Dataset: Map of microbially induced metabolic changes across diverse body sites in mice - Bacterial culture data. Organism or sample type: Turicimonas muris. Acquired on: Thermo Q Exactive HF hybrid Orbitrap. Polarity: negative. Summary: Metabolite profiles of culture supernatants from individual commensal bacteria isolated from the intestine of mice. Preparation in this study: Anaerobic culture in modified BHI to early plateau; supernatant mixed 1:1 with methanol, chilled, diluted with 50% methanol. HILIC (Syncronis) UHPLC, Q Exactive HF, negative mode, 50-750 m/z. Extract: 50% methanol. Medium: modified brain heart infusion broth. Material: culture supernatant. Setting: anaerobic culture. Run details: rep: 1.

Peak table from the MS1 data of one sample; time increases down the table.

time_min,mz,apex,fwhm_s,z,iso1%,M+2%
6.69,180.859,1.7e4,9,-,-,-
6.69,497.675,1.6e4,4,-,-,-
6.69,199.856,1.5e4,4,-,-,-
6.69,178.858,1.5e4,6,-,-,-
6.69,439.716,1.5e4,3,-,-,-
6.69,555.902,1.3e4,8,-,-,-
6.69,316.721,1.2e4,3,-,-,-
6.70,378.033,1.0e5,13,-,-,-
6.70,80.975,9.7e4,10,-,-,-
6.70,228.812,9.5e4,9,-,-,-
6.70,518.604,7.7e4,9,-,-,-
6.70,502.630,5.8e4,10,-,-,-
6.70,504.627,5.4e4,8,-,-,-
6.70,500.633,4.5e4,10,-,-,-
6.70,437.988,4.4e4,12,-,-,-
6.70,112.897,4.3e4,10,-,-,-
6.70,420.658,3.0e4,7,-,-,-
6.70,560.589,3.0e4,10,-,-,-
6.70,594.534,3.0e4,8,-,-,-
6.70,562.586,2.9e4,9,-,-,-
6.70,304.741,2.7e4,6,-,-,-
6.70,390.708,2.6e4,8,-,-,-
6.70,230.809,2.6e4,6,-,-,-
6.70,406.681,2.5e4,8,-,-,-
6.70,348.723,2.2e4,9,-,-,-
6.70,138.859,2.1e4,7,-,-,-
6.70,164.874,1.8e4,7,-,-,-
6.70,610.507,1.7e4,5,-,-,-
6.70,222.794,1.6e4,8,-,-,-
6.70,553.905,1.5e4,11,-,-,-
6.70,203.843,1.5e4,4,-,-,-
6.70,244.786,1.5e4,5,-,-,-
6.70,618.547,1.3e4,7,-,-,-
6.70,223.899,1.2e4,10,-,-,-
6.70,710.450,1.2e4,2,-,-,-
6.70,174.860,1.2e4,7,-,-,-
6.70,490.596,1.1e4,6,-,-,-
6.70,569.879,1.1e4,4,-,-,-
6.71,288.767,1.1e5,10,-,-,-
6.71,330.752,1.1e5,10,-,-,-
6.71,120.927,6.9e4,16,-,-,-
6.71,217.029,6.4e4,8,-,-,-
6.71,520.601,6.0e4,9,-,-,-
6.71,136.861,4.9e4,10,-,-,-
6.71,578.560,4.7e4,8,-,-,-
6.71,82.972,3.9e4,10,-,-,-
6.71,478.617,3.3e4,8,-,-,-
6.71,522.598,2.7e4,9,-,-,-
6.71,590.539,2.6e4,8,-,-,-
6.71,242.789,2.5e4,10,-,-,-
6.71,164.796,2.5e4,7,-,-,-
6.71,538.572,2.1e4,5,-,-,-
6.71,634.521,2.1e4,8,-,-,-
6.71,394.007,2.0e4,7,-,-,-
6.71,514.610,1.9e4,10,-,-,-
6.71,632.524,1.7e4,5,-,-,-
6.71,323.075,1.3e4,5,-,-,-
6.71,434.635,1.2e4,4,-,-,-
6.71,205.840,1.2e4,4,-,-,-
6.72,380.030,5.4e4,13,-,-,-
6.72,576.563,5.1e4,9,-,-,-
6.72,495.947,2.7e4,12,-,-,-
6.72,580.557,2.7e4,9,-,-,-
6.72,332.749,2.6e4,8,-,-,-
6.72,200.047,2.5e4,4,-,-,-
6.72,218.800,2.0e4,8,-,-,-
6.72,92.923,1.6e4,5,-,-,-
6.72,328.113,1.5e4,4,-,-,-
6.72,159.844,1.4e4,7,-,-,-
6.72,550.552,1.2e4,8,-,-,-
6.73,92.944,8.9e4,5,-,-,-
6.73,94.942,6.1e4,5,-,-,-
6.73,94.907,5.6e4,3,-,-,-
6.73,299.972,2.4e4,5,-,-,-
6.73,650.495,2.0e4,4,-,-,-
6.73,164.875,1.7e4,6,-,-,-
6.73,177.912,1.5e4,9,-,-,-
6.73,551.908,1.2e4,7,-,-,-
6.74,499.202,1.1e5,4,1,20,-
6.74,222.029,8.8e4,5,-,-,-
6.74,291.940,3.5e4,6,-,-,-
6.74,558.592,2.5e4,10,-,-,-
6.74,448.666,2.3e4,10,-,-,-
6.74,248.032,2.2e4,5,-,-,-
6.74,468.677,2.1e4,9,-,-,-
6.74,222.100,2.0e4,5,-,-,-
6.74,521.184,2.0e4,4,-,-,-
6.74,92.922,1.8e4,8,-,-,-
6.74,120.928,1.6e4,15,-,-,-
6.74,497.944,1.5e4,10,-,-,-
6.74,453.962,1.3e4,8,-,-,-
6.74,414.713,1.2e4,7,-,-,-
6.74,96.939,1.2e4,10,-,-,-
6.74,382.027,1.1e4,11,-,-,-
6.75,446.669,6.1e4,9,-,-,-
6.75,334.790,4.9e4,11,-,-,-
6.75,354.758,3.3e4,13,-,-,-
6.75,429.197,2.9e4,4,-,-,-
6.75,410.719,2.7e4,13,-,-,-
6.75,224.026,2.3e4,6,-,-,-
